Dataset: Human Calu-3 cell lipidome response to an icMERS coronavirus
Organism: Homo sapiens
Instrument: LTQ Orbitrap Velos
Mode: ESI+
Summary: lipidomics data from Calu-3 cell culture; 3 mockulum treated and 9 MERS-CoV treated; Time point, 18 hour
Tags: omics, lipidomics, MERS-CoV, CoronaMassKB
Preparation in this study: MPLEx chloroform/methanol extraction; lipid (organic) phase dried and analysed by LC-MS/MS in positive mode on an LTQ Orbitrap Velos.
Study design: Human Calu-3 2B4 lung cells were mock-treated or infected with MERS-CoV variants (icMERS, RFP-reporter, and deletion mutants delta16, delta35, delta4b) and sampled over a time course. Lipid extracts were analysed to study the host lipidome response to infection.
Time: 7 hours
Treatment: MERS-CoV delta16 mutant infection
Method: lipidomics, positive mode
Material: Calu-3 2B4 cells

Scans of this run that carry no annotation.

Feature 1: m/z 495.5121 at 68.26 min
MZ;norm. int.
123.1017;5
163.1502;5
183.1864;7
195.2041;6
215.2318;6
237.2769;6
243.2565;10
257.1851;9
265.2545;6
279.3248;5
321.3918;5
341.3841;16
349.4108;6
369.4286;16
383.4690;21
435.4795;7
437.4250;9
439.3005;100
440.3546;24
453.6631;5
477.5271;32
478.5565;21

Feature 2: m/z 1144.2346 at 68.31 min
MZ;norm. int.
532.3598;11
533.6729;10
552.7159;33
579.0338;9
592.7313;100
773.2920;9
791.5034;12
868.1681;8
871.9708;7
903.8920;8
940.4583;8
949.8936;9
954.1131;8
1010.2181;9
1068.2482;9
1070.3203;11
1084.1448;23
1086.3928;23
1100.0696;18
1113.9493;7
1126.3044;26
1127.0170;8

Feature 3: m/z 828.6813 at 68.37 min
MZ;norm. int.
184.0143;100
392.3665;4
406.4537;2
490.5689;3
564.5663;2
576.5693;2
588.6340;3
629.6718;5
687.8331;9
768.8013;12
769.7240;23
810.2227;5
810.9514;13
811.8928;8

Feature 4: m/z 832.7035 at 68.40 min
MZ;norm. int.
184.0157;100
185.0002;22
186.0087;8
649.7527;2
690.7377;2
691.7592;20
773.5251;8
776.8372;2
814.7125;10
815.7735;5

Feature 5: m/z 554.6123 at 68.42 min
MZ;norm. int.
535.8163;100
536.8376;5

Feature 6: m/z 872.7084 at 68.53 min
MZ;norm. int.
184.0117;100
504.5164;3
543.5892;6
573.4936;3
577.7566;5
589.6398;3
599.6668;7
608.6742;3
615.6722;23
616.6063;10
617.6431;4
618.6550;4
644.6948;3
645.7562;3
687.7111;21
731.9833;7
812.9005;6
813.8680;8
814.8953;5
854.0781;6
854.9915;20
856.0316;3

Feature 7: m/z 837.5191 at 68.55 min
MZ;norm. int.
333.3412;2
340.0074;14
445.4612;54
463.5103;100
778.6530;9
819.9351;4
820.5892;9

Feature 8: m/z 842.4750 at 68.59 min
MZ;norm. int.
184.0139;13
287.2254;6
295.2752;5
313.2661;12
392.3474;15
420.4587;7
451.5065;7
476.4448;5
495.5181;56
521.5450;61
523.5554;4
543.5391;7
569.5807;23
571.6057;5
575.6908;3
597.5772;41
625.6448;28
782.7690;5
807.9338;5
824.0538;6
825.1059;14
825.8314;100

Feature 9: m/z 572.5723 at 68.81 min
MZ;norm. int.
95.0854;2
109.1007;3
116.1346;1
120.9591;1
220.0819;1
258.8293;1
264.0691;1
270.2433;1
324.8426;1
519.8239;1
572.5699;100

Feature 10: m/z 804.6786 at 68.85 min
MZ;norm. int.
184.0051;100
185.0492;3
507.6082;5
522.6542;2
533.5125;6
535.6580;5
547.5502;5
549.5667;7
577.6342;5
605.6561;20
663.6871;4
745.6250;4
786.8743;8
787.8756;5

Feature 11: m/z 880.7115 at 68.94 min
MZ;norm. int.
183.9673;57
293.2413;4
311.2391;4
535.5378;61
581.4968;3
605.6838;4
607.5862;4
621.5421;3
623.5561;7
633.6514;9
635.7124;4
674.7606;3
696.8428;4
697.7746;4
819.8358;7
820.7142;100
821.7178;87
822.8141;3
837.7784;5
861.9443;3
862.9445;6
863.8680;17

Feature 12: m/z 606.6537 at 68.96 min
MZ;norm. int.
228.2387;13
266.3353;4
267.3023;5
282.3366;4
284.3226;87
298.3651;10
300.3175;65
322.3754;4
323.3814;4
340.3796;89
356.4324;100
370.4551;5
396.4742;28
495.3883;8
546.6560;6
548.7649;7
550.4815;6
551.4214;47
564.7692;5
571.6382;4
588.6575;45
589.6862;38

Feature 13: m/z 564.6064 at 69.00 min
MZ;norm. int.
548.6133;1
564.6072;100

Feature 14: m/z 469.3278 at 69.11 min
MZ;norm. int.
185.0070;9
213.0018;8
272.3431;18
283.2939;8
329.1735;60
330.3018;15
379.4233;11
381.3322;9
391.4225;15
395.2841;12
397.4084;29
407.3188;13
409.3466;38
411.2854;14
423.4139;12
425.2357;10
433.3651;17
434.4233;8
439.2606;7
450.5220;9
451.4772;100
452.4609;42

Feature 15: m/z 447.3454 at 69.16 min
MZ;norm. int.
83.0707;3
141.0406;82
148.9681;7
289.1219;100
307.2069;31

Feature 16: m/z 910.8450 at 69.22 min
MZ;norm. int.
441.3563;22
469.3602;20
479.5510;20
507.6155;46
579.4145;18
580.5094;44
581.6367;42
611.5424;15
633.7343;23
634.6705;92
635.6669;91
721.6753;15
749.7977;14
825.7610;34
850.8115;19
851.8345;26
852.8113;56
863.6312;16
875.9038;24
891.8818;21
893.1396;60
893.8437;100

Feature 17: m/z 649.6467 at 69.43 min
MZ;norm. int.
141.1513;18
155.1486;17
169.0359;17
183.1345;19
197.0904;27
211.2321;22
225.1086;24
239.1560;35
267.2493;25
295.3666;14
297.3332;30
323.2243;22
337.3077;38
379.4136;31
393.4673;65
453.4708;17
463.5305;32
537.5038;14
593.3997;30
607.7039;70
631.6356;100
632.7302;43

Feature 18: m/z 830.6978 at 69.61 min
MZ;norm. int.
184.0227;100
184.7760;2
547.6158;2
575.6108;4
576.6107;4
689.7546;7
811.9224;2
812.9282;5

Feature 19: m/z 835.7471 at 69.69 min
MZ;norm. int.
311.2455;6
523.5609;16
535.5911;8
536.6232;16
547.5734;7
551.5731;10
552.6941;9
562.6821;14
563.6502;15
564.5570;22
565.6570;8
575.7393;7
576.6477;9
578.7305;11
579.6758;16
603.7865;8
711.8453;21
776.7294;57
777.7476;7
779.7203;100
817.9644;36
818.9133;24

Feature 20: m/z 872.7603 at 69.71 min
MZ;norm. int.
184.0081;14
287.2438;5
524.5950;9
525.6078;6
549.6024;39
550.6104;48
551.6019;41
552.6147;8
553.6082;7
572.7756;6
573.5863;63
575.6149;29
598.6239;12
599.6407;16
600.6404;6
601.6168;45
603.6363;21
626.6423;8
627.6685;14
837.8541;9
854.9330;13
855.8572;100

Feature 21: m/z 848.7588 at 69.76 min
MZ;norm. int.
547.5641;24
548.5715;71
549.5854;80
550.5718;38
551.5610;38
573.5812;6
574.5659;23
575.6179;51
576.6179;88
577.5889;100
578.6008;4
579.6100;4
601.6198;8
602.5996;32
603.5975;42
604.5964;9
605.6240;11
813.8369;11
830.9394;9
831.8059;84

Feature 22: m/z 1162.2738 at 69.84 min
MZ;norm. int.
580.8461;66
581.7435;100
582.6755;41

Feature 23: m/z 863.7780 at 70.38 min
MZ;norm. int.
115.9971;51
154.9241;48
188.9241;53
281.9240;49
309.7259;58
313.2534;100
510.8828;54
551.4781;98
745.2863;47
748.3526;51
806.6234;48

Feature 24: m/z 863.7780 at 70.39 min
MZ;norm. int.
533.6327;52
551.6238;100
552.5568;27
563.5973;54
564.7623;58
565.7190;31
569.6344;24
576.6613;26
577.7195;26
578.5833;27
579.7658;26
590.6163;39
591.8317;30
592.7843;30
604.7878;28
605.8778;30
606.9353;47
607.7397;24
807.8582;43
845.1734;40
845.9926;51
846.8703;91

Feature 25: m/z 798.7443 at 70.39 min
MZ;norm. int.
95.0851;6
97.1007;3
109.1009;5
123.1167;3
124.1200;2
137.1315;2
184.0731;14
211.2058;4
212.2077;4
239.2374;6
240.2400;5
495.4413;3
496.4433;7
497.4458;7
523.4708;27
524.4752;95
525.4779;100
551.5012;12
552.5063;47
553.5097;59
581.5367;2

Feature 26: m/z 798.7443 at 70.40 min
MZ;norm. int.
495.5769;3
496.5817;9
497.5414;7
523.5754;32
524.6210;99
525.6078;100
551.6462;17
552.6474;61
553.6313;60
580.7336;3
581.7474;3

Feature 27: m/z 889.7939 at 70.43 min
MZ;norm. int.
533.6812;29
551.5161;42
559.5501;32
569.6412;13
576.6839;13
577.5860;57
578.6642;49
579.7576;64
580.7145;32
588.7250;21
589.6971;30
590.6880;31
595.6859;12
603.7082;12
604.8513;26
615.7188;25
616.7150;25
633.7822;13
854.8927;24
871.4182;38
872.1743;73
872.9485;100

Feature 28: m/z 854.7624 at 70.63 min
MZ;norm. int.
509.5648;6
510.5629;8
550.6444;7
551.5601;4
570.5877;6
571.5454;27
572.5389;54
573.5464;26
574.5622;21
575.5601;10
576.6603;10
577.6236;7
578.5825;4
597.5504;40
598.5608;100
599.5495;52
600.5643;43
601.6558;14
625.5893;5
626.5984;15
627.6653;5
838.8792;5

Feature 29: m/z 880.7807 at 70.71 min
MZ;norm. int.
551.6332;5
573.6124;6
574.5938;9
575.5930;6
576.6300;10
577.6288;7
578.6385;7
596.5671;8
597.5862;50
598.5880;100
599.5738;56
600.5953;66
601.5851;21
602.5998;9
603.5900;4
623.5963;37
624.6071;94
625.5984;46
626.5974;29
627.6136;7
652.6381;6
863.9052;5

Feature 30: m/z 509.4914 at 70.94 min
MZ;norm. int.
99.0792;22
111.0646;10
113.0104;27
123.0176;14
127.0108;32
137.0416;11
141.1004;37
155.1351;27
169.0103;27
183.1013;15
197.1572;10
211.0942;28
225.2246;57
253.2687;17
263.3102;49
269.2061;37
281.2194;100
450.9685;47
452.0130;13
490.5443;9
491.2746;89
492.4796;19

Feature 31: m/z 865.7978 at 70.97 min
MZ;norm. int.
313.2689;21
535.5807;100
563.6423;18
564.6354;51
565.6014;80
566.6137;57
577.6486;24
578.6422;44
579.6128;60
580.6210;46
590.6436;32
591.6194;60
592.6400;56
593.6362;18
594.6163;13
605.6682;14
606.6618;10
611.6212;45
623.5870;26
625.6458;18
847.8674;22
848.8763;39

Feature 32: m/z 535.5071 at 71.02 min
MZ;norm. int.
121.0244;24
123.0552;22
135.0516;25
137.0773;19
141.1226;16
149.1149;16
155.0728;23
169.1348;16
177.1418;22
191.1520;16
219.2202;27
237.2565;30
281.2178;92
289.3436;45
295.2946;40
296.3614;16
299.3389;18
307.3373;68
461.5240;18
481.5765;81
517.5720;100
518.4740;25

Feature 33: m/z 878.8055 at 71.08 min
MZ;norm. int.
577.7044;36
578.6609;100
579.5928;68
580.2696;2
603.6478;13
604.6469;41
605.6266;35
860.8672;7
861.8845;18

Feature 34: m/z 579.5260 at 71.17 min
MZ;norm. int.
121.0801;6
123.1075;10
135.0674;15
136.0605;6
137.1050;11
149.0955;9
151.1256;11
163.1273;6
165.1420;9
221.2317;8
222.2394;5
239.2515;60
240.2511;41
247.2708;22
248.2802;22
265.2787;100
266.2746;100
267.2581;15
313.3297;15
314.3210;18
321.3464;15
322.3381;20

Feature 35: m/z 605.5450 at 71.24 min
MZ;norm. int.
135.0403;13
136.0636;5
137.0815;4
149.0813;8
151.1159;7
163.1167;6
165.2029;5
247.2632;25
248.2636;17
265.2677;100
266.2688;74
267.2494;14
293.3539;5
321.3566;17
322.3417;18
323.3448;5
339.3575;13
340.3468;16
341.3494;5
530.6138;21
531.6360;9
548.6417;5

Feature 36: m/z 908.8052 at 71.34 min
MZ;norm. int.
311.2954;4
563.6667;100
597.6489;2
599.6912;2
603.7791;5
604.7000;3
609.6237;14
623.6237;6
624.7004;3
625.6799;51
626.6724;23
627.6728;4
635.7437;3
649.6479;5
651.6954;20
652.7313;2
891.9343;44

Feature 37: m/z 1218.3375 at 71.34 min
MZ;norm. int.
296.3312;3
352.3940;2
353.3974;2
591.6635;2
608.6711;48
609.6736;100
610.6767;59
611.6803;6

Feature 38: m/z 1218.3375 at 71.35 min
MZ;norm. int.
609.0963;100
609.8295;86
610.6694;35

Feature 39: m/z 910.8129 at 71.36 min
MZ;norm. int.
313.3582;8
563.6605;20
564.6522;51
565.6553;44
579.7112;6
599.5959;7
600.6853;6
605.6542;13
606.6794;6
611.6805;6
624.6274;13
625.6389;44
626.6534;87
627.6335;100
628.6324;25
629.6922;10
652.7545;14
653.6827;22
654.7541;7
891.9462;7
892.9606;12
893.9286;41

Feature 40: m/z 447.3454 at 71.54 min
MZ;norm. int.
85.0462;22
99.0271;18
141.0574;86
148.9225;8
287.7921;3
289.1202;100
307.1728;37
429.4420;5
431.1566;2

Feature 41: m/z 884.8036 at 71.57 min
MZ;norm. int.
313.2800;2
536.7581;2
537.6226;29
538.6086;42
564.6143;4
601.6149;5
611.6257;10
612.6500;23
625.5992;3
626.6240;9
628.6617;3
629.7085;3
867.9914;9
868.8704;100
869.6687;2

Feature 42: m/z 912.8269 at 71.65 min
MZ;norm. int.
315.2747;9
316.2518;2
371.4195;3
563.6145;13
564.6082;33
565.6002;28
579.5862;8
580.6031;4
611.5798;3
612.6205;14
613.6308;16
627.5964;12
628.5911;7
639.6448;2
652.6655;5
653.6487;6
655.6486;7
656.6891;5
893.9948;5
895.0016;14
895.8887;100

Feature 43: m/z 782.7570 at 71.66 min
MZ;norm. int.
108.9265;4
146.9811;23
152.1560;4
152.1602;4
184.0731;100
269.1983;4
303.2167;4
411.0826;4
452.4880;4
577.5173;14
599.4995;16
635.4412;4
723.4883;6

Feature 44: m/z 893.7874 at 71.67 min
MZ;norm. int.
313.2627;17
369.3904;6
563.6292;100
578.6928;7
579.6845;10
580.6219;6
590.6204;6
591.6441;11
592.6440;18
593.7203;24
594.6208;12
605.6446;8
606.6398;8
607.6652;9
611.6327;45
619.6732;9
620.6575;5
637.6745;7
651.6155;26
653.6416;17
875.9576;12
876.8931;7

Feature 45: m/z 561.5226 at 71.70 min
MZ;norm. int.
121.0411;10
123.0477;10
135.1194;17
137.0475;9
149.1106;19
151.1605;5
163.0858;13
165.2051;7
177.0629;10
179.2186;5
191.2115;13
193.1501;6
195.1620;5
205.1920;13
207.1783;8
219.2551;9
233.1853;6
237.2202;8
289.2991;53
295.2988;10
307.3242;100
543.6156;29

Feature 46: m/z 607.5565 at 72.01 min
MZ;norm. int.
134.9749;12
137.0734;14
151.1072;10
247.1815;24
248.2622;26
249.1873;18
265.2166;99
266.2059;100
267.2059;61
268.2149;39
293.2164;16
294.2460;21
300.3120;34
321.2785;16
322.3015;22
338.3753;11
341.3285;11
342.3118;11
356.4108;46
532.5557;28
588.7332;14
590.7548;11

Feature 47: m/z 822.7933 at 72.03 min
MZ;norm. int.
184.0369;3
521.4969;3
523.5137;53
537.6469;4
549.5493;100
551.5849;35
563.6133;6
577.5894;56
763.7412;2
804.7952;4
805.8248;14

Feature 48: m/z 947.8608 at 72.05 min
MZ;norm. int.
577.6078;21
603.6193;74
605.7309;100
615.7408;28
617.7126;29
618.7520;44
619.7128;49
620.5701;20
646.6978;32
647.6946;55
648.8006;53
649.7189;28
663.6873;66
664.7435;47
665.8484;36
677.7683;28
678.6415;30
888.0150;63
913.0249;19
929.1573;28
930.0017;97
931.1801;53

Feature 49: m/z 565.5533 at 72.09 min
MZ;norm. int.
113.1147;13
127.1403;26
137.0838;14
141.0322;34
151.1589;12
155.0469;26
169.1997;27
183.1560;14
197.1679;12
239.1792;39
263.3064;21
281.3227;100
282.3359;21
291.2959;27
297.3709;25
299.3680;12
309.3727;98
325.3980;34
327.3692;13
547.0597;15
547.7420;51
548.6697;32

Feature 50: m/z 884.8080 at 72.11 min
MZ;norm. int.
240.2422;9
268.2904;4
571.5779;2
577.6437;3
579.7488;3
599.6051;61
600.6063;15
601.6384;20
602.6920;10
605.7628;4
627.6609;100
628.6929;11
629.6294;2
866.0607;2
867.1617;3
867.9027;9

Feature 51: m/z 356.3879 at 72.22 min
MZ;norm. int.
338.3934;100
339.3792;10

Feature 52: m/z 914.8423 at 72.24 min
MZ;norm. int.
564.6495;4
565.6642;15
566.6529;28
567.6562;25
611.7623;3
612.6547;7
613.7256;8
614.7326;2
627.7049;2
629.6392;6
630.7368;4
631.7088;3
640.7190;5
641.6803;7
654.6945;4
655.7133;5
657.6383;4
896.0591;5
897.0758;11
897.9337;100

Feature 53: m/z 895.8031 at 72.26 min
MZ;norm. int.
313.2357;17
563.6039;6
564.9890;4
565.6149;100
579.6650;4
581.6401;6
591.6105;4
592.6301;12
593.5939;19
594.6049;14
595.6321;9
606.6267;7
607.6120;10
608.6241;6
611.6062;29
621.6408;8
625.5392;8
627.5903;7
639.6173;25
653.5633;14
655.5773;10
877.8569;9

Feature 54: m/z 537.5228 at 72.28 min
MZ;norm. int.
99.0976;11
113.1202;9
125.0644;4
127.0371;15
137.0818;6
141.0276;15
155.0317;21
169.1429;18
179.0718;4
183.1915;12
193.2287;3
225.1844;34
239.1992;18
257.1787;8
263.1953;30
269.2491;3
280.0027;4
281.1894;100
282.2695;6
291.2982;3
297.2246;28
519.4034;8

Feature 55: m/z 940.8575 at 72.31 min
MZ;norm. int.
315.3073;4
371.4195;2
591.6831;13
592.6987;33
593.6867;31
607.7711;6
608.8298;3
612.7572;3
613.6678;4
639.7189;4
640.6960;9
641.6808;13
652.6616;4
653.6912;5
655.6841;11
656.7401;4
880.8768;2
922.0390;6
923.1421;13
923.9630;100

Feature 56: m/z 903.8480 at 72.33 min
MZ;norm. int.
578.7461;5
580.6533;3
602.7533;8
603.6554;45
604.6061;100
605.6251;4
606.6816;5
619.6633;2
629.7159;5
630.6436;9
632.7370;3
868.9030;4
885.9618;4
886.9479;26

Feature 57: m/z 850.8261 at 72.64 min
MZ;norm. int.
549.5996;11
551.5969;55
577.6002;100
579.6639;6
605.6364;6
833.9254;7

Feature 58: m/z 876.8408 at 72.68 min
MZ;norm. int.
563.5696;3
575.5801;6
577.5978;100
579.5770;3
591.6500;3
603.6129;48
605.6401;6
859.8088;17

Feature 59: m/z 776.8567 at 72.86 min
MZ;norm. int.
169.1130;3
183.2097;3
184.0060;9
195.1634;3
197.0989;3
211.0964;2
370.4135;8
385.3807;3
390.2802;3
392.3167;10
757.7625;3
758.8571;20
759.9026;100

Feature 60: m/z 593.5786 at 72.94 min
MZ;norm. int.
113.0792;21
127.1250;19
135.1020;23
137.1356;18
141.1885;18
149.0868;14
155.1876;25
169.1202;28
183.2194;37
205.1693;13
253.2723;34
266.2625;16
281.2706;24
291.3418;30
292.3271;23
307.3441;40
308.3500;64
309.3601;100
318.3585;16
324.3423;25
325.3449;25
337.3922;32

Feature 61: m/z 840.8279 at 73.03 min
MZ;norm. int.
191.1066;14
208.0839;8
293.1717;10
500.9469;8
522.7766;8
553.7136;14
557.5546;12
565.5441;9
566.6727;22
567.7437;22
581.6165;8
585.5832;15
630.6945;7
781.8232;20
782.8555;23
793.6221;7
798.9719;17
811.0396;8
821.8621;16
822.9290;100
823.7946;15
832.5048;13

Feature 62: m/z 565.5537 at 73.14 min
MZ;norm. int.
113.1253;17
123.0804;4
125.0962;4
127.0778;19
137.1247;4
141.1261;28
151.0116;4
157.1845;4
165.1501;5
183.1542;23
197.2064;24
211.2428;7
282.3018;9
297.3368;26
309.2486;100
325.3365;9
371.1568;5
521.3572;4
529.6184;4
530.6937;4
547.5839;20
548.5544;23

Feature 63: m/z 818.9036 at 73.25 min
MZ;norm. int.
268.3000;3
296.3312;6
324.3629;2
352.3939;2
492.5514;1
506.5658;15
507.5688;4
510.5612;2
534.5974;12
535.6004;3
538.5922;1
548.6129;3
562.6284;35
563.6319;10
566.6232;3
576.6442;1
590.6595;15
591.6636;4
594.6543;1
800.8956;18
801.8987;9
818.9056;100
